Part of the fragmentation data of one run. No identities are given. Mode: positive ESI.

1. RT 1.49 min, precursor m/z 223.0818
179.1266(6) / 149.0240(100) / 120.0527(6) / 119.0495(6) / 95.0863(5) / 73.0469(5) / 53.0576(5)

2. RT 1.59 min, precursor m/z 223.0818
177.0559(9) / 176.9393(9) / 164.0444(9) / 149.0601(9) / 149.0238(100) / 120.0530(12) / 98.9847(8) / 91.0581(8) / 59.0095(9)

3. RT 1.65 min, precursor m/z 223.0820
178.0088(7) / 164.0433(8) / 149.0239(100) / 69.9071(8) / 58.0655(7)

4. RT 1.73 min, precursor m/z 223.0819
164.9313(6) / 164.0434(5) / 160.9517(6) / 149.0238(100) / 103.8856(6) / 72.0317(6) / 55.0701(5)

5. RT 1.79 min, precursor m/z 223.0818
202.7890(9) / 179.1270(8) / 162.0645(8) / 149.0238(100) / 147.1189(8) / 137.1244(9) / 69.9893(8)

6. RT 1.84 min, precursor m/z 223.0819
151.9012(8) / 149.0238(100) / 109.1023(9)

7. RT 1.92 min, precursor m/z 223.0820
179.1257(10) / 172.0539(8) / 149.0237(100) / 144.8412(7) / 51.0756(6)

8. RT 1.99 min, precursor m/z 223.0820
149.0237(100) / 137.8920(7) / 120.0531(7) / 81.0703(6) / 53.0516(6)

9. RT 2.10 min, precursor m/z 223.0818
213.1439(9) / 177.0914(8) / 177.0553(13) / 149.0601(18) / 149.0241(100) / 98.9551(7) / 96.9735(8) / 91.0571(8) / 87.0301(7) / 59.0494(8)

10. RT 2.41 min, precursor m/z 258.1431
243.9523(33) / 243.9113(15) / 234.9626(25) / 230.8820(26) / 228.9011(17) / 225.9348(31) / 216.9508(40) / 216.9005(12) / 212.8717(18) / 207.9243(23) / 194.9256(31) / 194.9077(13) / 176.9394(28) / 176.9155(12) / 158.9283(19) / 142.9392(17) / 102.9706(20) / 84.9600(100)

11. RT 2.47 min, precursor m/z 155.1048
141.0165(3) / 132.0146(6) / 131.9837(2) / 127.0011(49) / 123.0061(6) / 122.9866(4) / 108.9905(100) / 104.0196(3) / 96.9576(11) / 94.9747(3) / 90.9799(19) / 86.9641(4) / 86.9560(7) / 84.9599(5) / 80.9482(12) / 62.9820(2) / 58.9537(14)

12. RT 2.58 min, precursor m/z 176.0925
176.0916(6) / 161.9623(13) / 158.0665(4) / 151.9777(2) / 143.9974(6) / 133.9675(2) / 130.0174(8) / 125.9867(8) / 120.9812(5) / 116.9863(4) / 107.9671(15) / 102.9706(18) / 101.9505(2) / 98.9757(2) / 90.9770(3) / 84.9600(100) / 56.9652(4)

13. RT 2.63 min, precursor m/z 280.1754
265.8828(20) / 251.9518(33) / 247.8725(15) / 239.9349(27) / 221.9235(16) / 189.9578(14) / 136.9502(29) / 128.9541(13) / 126.0781(24) / 107.9672(30) / 102.9705(14) / 96.9222(76) / 84.9600(74) / 82.9450(22) / 80.9481(100) / 78.9559(52) / 62.9821(26) / 56.9652(20)

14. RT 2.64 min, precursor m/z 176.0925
161.9622(6) / 158.0671(2) / 143.9974(5) / 134.9974(2) / 130.0171(8) / 125.9868(7) / 120.9813(5) / 116.9863(4) / 107.9672(46) / 102.9707(16) / 98.9760(2) / 90.9769(11) / 84.9600(100) / 56.9652(2)

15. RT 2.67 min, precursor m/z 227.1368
212.9158(9) / 198.9364(3) / 194.9052(13) / 180.9235(2) / 176.9387(3) / 176.8945(5) / 166.9099(3) / 148.8995(3) / 128.9540(13) / 107.9672(6) / 96.9221(3) / 90.9770(100) / 84.9599(5) / 80.9482(3) / 56.9652(2)

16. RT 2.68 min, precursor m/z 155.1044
141.0169(4) / 137.0102(8) / 132.0147(17) / 127.0011(56) / 123.0062(6) / 114.0040(6) / 108.9905(100) / 104.9667(3) / 104.0197(13) / 96.9576(22) / 96.9280(6) / 90.9798(19) / 86.9641(12) / 86.9561(20) / 86.0091(4) / 84.9600(19) / 80.9482(18) / 58.9537(13)

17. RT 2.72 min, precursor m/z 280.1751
251.9522(46) / 239.9347(8) / 233.9429(21) / 203.9745(7) / 189.9578(12) / 164.9211(8) / 150.0274(14) / 149.0238(14) / 126.0780(22) / 107.9674(20) / 102.9707(16) / 96.9221(21) / 90.9771(8) / 84.9600(100) / 80.9482(88) / 78.9559(8) / 62.9821(15) / 56.9651(9)

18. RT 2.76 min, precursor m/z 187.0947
177.0794(4) / 176.9389(100) / 173.0663(8) / 172.9417(18) / 159.0683(13) / 158.9283(87) / 154.9326(5) / 132.0149(3) / 130.9332(6) / 128.9540(15) / 125.0713(4) / 88.0218(6) / 84.9601(10) / 82.9452(6) / 80.9481(11) / 78.9559(57) / 72.0560(3) / 56.9652(23)

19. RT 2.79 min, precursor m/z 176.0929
176.0921(15) / 158.0674(2) / 143.9971(6) / 130.0172(5) / 125.9867(8) / 120.9814(5) / 116.9863(2) / 107.9672(55) / 102.9707(17) / 90.9770(10) / 84.9600(100)

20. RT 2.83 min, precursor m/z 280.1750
251.9520(43) / 233.9370(13) / 232.9289(10) / 164.9210(7) / 155.1048(8) / 150.0271(65) / 149.0239(58) / 128.9539(7) / 126.0780(34) / 107.9673(23) / 102.9706(14) / 96.9221(22) / 90.9769(10) / 84.9600(94) / 82.9451(8) / 80.9482(100) / 78.9559(10) / 62.9820(12)

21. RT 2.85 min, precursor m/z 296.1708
296.1715(3) / 285.9398(2) / 267.9294(16) / 249.9196(9) / 231.9085(2) / 204.9332(3) / 164.9206(7) / 107.9671(33) / 102.9706(5) / 96.9222(7) / 90.9769(4) / 84.9600(27) / 82.9452(3) / 80.9482(100) / 62.9821(2)

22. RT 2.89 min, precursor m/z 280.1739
251.9521(48) / 239.9346(10) / 233.9388(18) / 232.9290(11) / 176.9394(13) / 164.9211(14) / 150.0272(90) / 149.0239(86) / 126.0779(42) / 107.9671(30) / 102.9709(18) / 96.9221(20) / 84.9600(96) / 82.9451(12) / 80.9482(100) / 78.9559(12) / 62.9820(12) / 57.0703(10)

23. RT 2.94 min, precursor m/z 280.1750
251.9516(31) / 239.9345(11) / 233.9340(20) / 232.9292(12) / 221.9238(9) / 205.9382(10) / 204.9346(11) / 176.9391(12) / 155.1045(13) / 150.0272(99) / 149.0239(100) / 128.9544(9) / 126.0778(36) / 107.9671(17) / 102.9705(10) / 84.9600(73) / 80.9482(48) / 56.9652(11)

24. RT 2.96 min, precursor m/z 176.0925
176.0923(100) / 161.9624(6) / 158.0816(6) / 143.9969(7) / 140.0710(2) / 130.0870(2) / 130.0172(4) / 126.0779(2) / 125.9868(11) / 120.9817(3) / 116.0708(3) / 107.9674(18) / 102.9706(15) / 99.0443(4) / 90.9769(3) / 84.9600(97) / 60.0560(3) / 58.0654(2)

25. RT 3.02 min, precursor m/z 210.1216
195.9622(14) / 177.9521(8) / 172.9431(2) / 142.9634(3) / 139.0733(7) / 126.0783(3) / 124.9525(8) / 107.9672(100) / 90.9770(6) / 72.0557(3) / 62.9821(57)

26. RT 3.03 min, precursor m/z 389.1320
300.8855(5) / 294.9040(6) / 290.9181(4) / 272.9101(5) / 270.9057(17) / 266.9080(11) / 252.8946(7) / 238.9138(8) / 236.8961(5) / 226.9158(20) / 204.9342(9) / 190.9248(100) / 164.9457(4) / 149.0240(10) / 146.1183(5) / 128.9540(12) / 111.0439(4) / 80.9481(4)

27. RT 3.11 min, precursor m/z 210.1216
195.9621(26) / 192.0668(7) / 191.9556(8) / 177.9517(14) / 176.9394(6) / 158.9290(8) / 139.0735(17) / 136.9963(4) / 133.9673(7) / 126.0782(9) / 124.9525(10) / 107.9672(100) / 73.9630(4) / 72.0558(6) / 62.9822(54) / 55.0485(4)

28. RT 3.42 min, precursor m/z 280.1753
235.9756(4) / 233.9328(12) / 232.9296(8) / 221.9827(4) / 220.9447(6) / 217.9662(9) / 207.9683(8) / 206.9676(5) / 204.9338(10) / 203.9730(5) / 189.9575(10) / 176.9392(12) / 158.9288(8) / 150.0273(89) / 149.0238(100) / 126.0780(8) / 84.9601(6) / 57.0702(9)

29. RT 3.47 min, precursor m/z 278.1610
263.9717(20) / 245.9612(100) / 236.9609(17) / 236.9222(14) / 232.9297(47) / 222.9438(20) / 218.9492(40) / 215.1120(14) / 204.9345(87) / 201.9880(21) / 189.9706(17) / 186.9230(36) / 176.9392(36) / 158.9285(23) / 125.9034(17) / 116.0023(18) / 97.9918(15) / 84.9600(34)

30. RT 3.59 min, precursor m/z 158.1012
140.0718(3) / 120.9812(3) / 114.0667(100) / 112.0759(3) / 102.9706(16) / 95.0497(2) / 84.9600(86) / 81.9633(10)

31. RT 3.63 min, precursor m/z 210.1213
193.0980(32) / 192.1024(6) / 192.0654(5) / 176.9391(4) / 166.0985(3) / 164.1752(3) / 164.1075(6) / 164.0710(7) / 151.0403(3) / 139.9687(4) / 139.0732(7) / 132.9033(7) / 128.0032(17) / 122.0595(4) / 92.0265(100) / 82.9455(4) / 79.8717(3) / 78.0002(3)

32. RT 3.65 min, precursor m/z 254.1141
240.0984(60) / 236.0923(100) / 208.1341(44) / 194.0813(43) / 171.8532(32) / 164.0694(36) / 151.0880(31) / 124.0403(30) / 98.9846(62) / 83.0490(29)

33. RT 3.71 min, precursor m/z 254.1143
240.0962(46) / 236.0939(100) / 207.9685(45) / 157.0450(33) / 124.1127(73) / 124.0406(46) / 99.0447(44) / 98.9847(56) / 56.9220(29)

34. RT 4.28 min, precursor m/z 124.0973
120.9814(5) / 108.0448(3) / 102.9707(16) / 84.9601(100) / 84.0448(2) / 81.9633(58) / 56.9653(7)

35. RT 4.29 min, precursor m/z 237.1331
222.9449(20) / 218.9497(11) / 209.0675(47) / 204.9338(100) / 204.9024(11) / 194.9500(11) / 191.0571(13) / 190.9550(10) / 186.9231(38) / 176.9388(46) / 163.0622(14) / 160.9615(12) / 160.0694(16) / 159.0658(7) / 158.9281(37) / 130.9335(9) / 114.0781(17) / 84.9599(17)

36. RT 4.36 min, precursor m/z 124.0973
120.9813(6) / 102.9706(17) / 84.9600(100) / 84.0447(3) / 81.9633(77) / 56.9652(6)

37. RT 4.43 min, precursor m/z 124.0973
120.9813(4) / 111.0318(4) / 102.9707(17) / 98.0604(3) / 84.9600(92) / 84.0446(3) / 81.9633(100) / 56.9652(6)

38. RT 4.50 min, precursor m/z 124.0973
120.9812(3) / 111.0317(9) / 102.9706(13) / 98.0604(3) / 84.9600(82) / 84.0446(3) / 81.9633(100) / 56.9652(5)

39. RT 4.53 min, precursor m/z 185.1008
167.0826(4) / 149.0603(2) / 137.0605(2) / 121.0322(100) / 111.0445(5) / 105.0373(26) / 88.9529(3) / 84.9598(3) / 81.0007(4) / 65.0059(11) / 62.9903(5) / 57.0339(4)

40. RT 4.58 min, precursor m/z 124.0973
120.9813(4) / 111.0318(4) / 102.9707(12) / 84.9600(74) / 84.0446(4) / 81.9633(100) / 56.9652(4)

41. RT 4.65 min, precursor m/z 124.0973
120.9812(3) / 102.9706(11) / 96.0449(2) / 84.9600(65) / 84.0448(3) / 81.9633(100) / 56.9654(4)

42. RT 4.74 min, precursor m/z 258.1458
258.1467(100) / 197.0930(18) / 180.0668(9) / 158.8217(8) / 124.9876(8) / 82.0656(13) / 72.0443(12) / 65.0289(6) / 63.0121(8)

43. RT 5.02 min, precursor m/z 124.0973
108.0447(5) / 102.9706(6) / 84.9600(35) / 84.0447(2) / 81.9633(100)

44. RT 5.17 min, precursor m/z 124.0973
109.0641(2) / 108.0447(2) / 102.9707(6) / 84.9600(33) / 84.0447(4) / 81.9633(100) / 81.0450(2) / 56.9652(2)

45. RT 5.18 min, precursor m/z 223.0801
223.0803(33) / 205.1006(10) / 204.9346(12) / 190.9548(9) / 186.9232(10) / 177.0550(11) / 176.9390(38) / 163.0874(9) / 163.0282(10) / 158.9279(34) / 149.0237(100) / 145.0656(24) / 58.0655(10)

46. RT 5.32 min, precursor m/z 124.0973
108.0451(2) / 102.9705(3) / 96.0335(5) / 84.9600(20) / 84.0448(4) / 81.9634(100)

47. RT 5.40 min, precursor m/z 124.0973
102.9711(2) / 96.0335(5) / 84.9600(17) / 84.0448(4) / 81.9633(100)

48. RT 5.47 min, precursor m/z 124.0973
108.0560(7) / 102.9707(2) / 96.0336(3) / 84.9600(15) / 84.0449(3) / 81.9633(100) / 81.0450(5)

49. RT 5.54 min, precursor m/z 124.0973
108.0560(4) / 102.9707(3) / 96.0333(3) / 84.9600(17) / 84.0446(2) / 81.9633(100) / 81.0450(5)

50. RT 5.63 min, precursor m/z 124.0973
102.9705(3) / 84.9600(17) / 84.0446(4) / 81.9633(100) / 81.0449(2)

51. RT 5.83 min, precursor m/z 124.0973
102.9709(3) / 84.9600(14) / 84.0446(2) / 81.9633(100)

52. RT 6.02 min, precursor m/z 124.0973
108.0811(2) / 84.9600(14) / 84.0560(2) / 81.9633(100)

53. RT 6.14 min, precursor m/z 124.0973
109.0640(4) / 108.0560(3) / 84.9600(11) / 84.0560(6) / 84.0447(2) / 81.9633(100)

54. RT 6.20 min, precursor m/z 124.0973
84.9600(11) / 84.0447(3) / 81.9633(100)

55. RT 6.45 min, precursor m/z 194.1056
176.0708(12) / 158.0991(7) / 148.0765(5) / 148.0392(5) / 147.9920(3) / 138.0587(10) / 135.0445(100) / 132.1022(3) / 129.9813(4) / 107.0494(4) / 102.9704(2) / 96.0683(3) / 84.9600(10) / 58.0655(25)

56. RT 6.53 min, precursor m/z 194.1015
176.0710(17) / 166.0868(2) / 158.0986(6) / 148.0762(5) / 147.9921(3) / 138.0584(3) / 135.0445(100) / 134.0603(4) / 132.1023(4) / 129.9813(4) / 107.0492(4) / 102.9706(2) / 96.0686(2) / 84.9600(9) / 58.0655(24)

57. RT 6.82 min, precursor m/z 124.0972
111.0319(4) / 108.0449(2) / 84.9600(8) / 84.0447(2) / 83.0687(8) / 81.9633(100)

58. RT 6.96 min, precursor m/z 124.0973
84.9599(6) / 84.0447(3) / 81.9633(100) / 72.0559(2)

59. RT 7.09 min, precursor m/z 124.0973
109.0639(5) / 84.9599(6) / 84.0447(4) / 81.9633(100) / 72.0560(2)

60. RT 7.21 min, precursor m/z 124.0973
108.0641(4) / 84.9600(6) / 84.0447(2) / 81.9633(100) / 72.0559(3)

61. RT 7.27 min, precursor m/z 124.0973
84.9600(6) / 84.0448(2) / 81.9633(100) / 72.0560(4)

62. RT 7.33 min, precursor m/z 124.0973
84.9600(7) / 84.0447(2) / 81.9633(100) / 72.0558(3)

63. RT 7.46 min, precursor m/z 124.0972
84.9600(5) / 84.0446(2) / 81.9633(100) / 72.0559(4)

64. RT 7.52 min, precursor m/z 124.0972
84.9599(6) / 84.0448(2) / 81.9633(100) / 72.0561(4)

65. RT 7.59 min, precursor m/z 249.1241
233.0988(3) / 233.0762(4) / 205.0990(3) / 204.9341(3) / 187.0717(3) / 126.0774(10) / 98.9845(100) / 95.0493(3) / 59.0495(11)

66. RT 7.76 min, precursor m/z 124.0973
84.9600(7) / 84.0446(3) / 81.9633(100) / 72.0559(4)

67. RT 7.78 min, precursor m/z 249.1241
240.9263(2) / 233.0385(2) / 204.9339(2) / 195.7682(2) / 191.1788(3) / 159.0814(2) / 153.0706(3) / 126.0781(10) / 117.0550(4) / 111.0810(2) / 109.1017(2) / 107.0858(2) / 102.9954(2) / 98.9845(100) / 95.0856(3) / 59.0495(12)

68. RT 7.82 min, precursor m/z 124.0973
84.9600(7) / 84.0446(2) / 81.9633(100) / 72.0557(4)

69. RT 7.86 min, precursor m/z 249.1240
233.1293(2) / 133.1016(3) / 126.0778(11) / 117.0549(3) / 98.9845(100) / 93.0704(2) / 59.0495(14)

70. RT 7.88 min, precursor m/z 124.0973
84.9600(7) / 84.0813(3) / 84.0446(2) / 81.9633(100) / 72.0558(4)

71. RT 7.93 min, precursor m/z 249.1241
233.1294(3) / 233.0948(3) / 223.0481(3) / 188.0954(5) / 177.0548(3) / 166.0980(3) / 149.0238(3) / 126.0780(12) / 98.9845(100) / 96.0448(2) / 95.0492(3) / 59.0496(12)

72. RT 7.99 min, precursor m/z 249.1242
233.1273(3) / 233.0936(3) / 191.0710(2) / 177.0546(3) / 163.1120(2) / 136.0620(2) / 131.0857(2) / 126.0780(11) / 98.9845(100) / 80.9477(3) / 59.0495(13)

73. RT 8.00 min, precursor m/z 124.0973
84.9600(8) / 84.0447(2) / 81.9633(100) / 72.0559(4)

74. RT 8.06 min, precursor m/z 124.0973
84.9601(6) / 84.0446(2) / 81.9633(100) / 72.0559(3)

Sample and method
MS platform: Q Exactive
Study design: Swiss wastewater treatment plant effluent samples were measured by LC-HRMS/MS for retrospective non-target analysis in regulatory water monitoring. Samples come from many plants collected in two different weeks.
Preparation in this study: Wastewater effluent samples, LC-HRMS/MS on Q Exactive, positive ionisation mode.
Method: positive mode LC-MS/MS Q Exactive
Material: wastewater effluent
Title: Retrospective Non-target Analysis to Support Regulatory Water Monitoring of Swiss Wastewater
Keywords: wastewater, wastewater effluent
Accession: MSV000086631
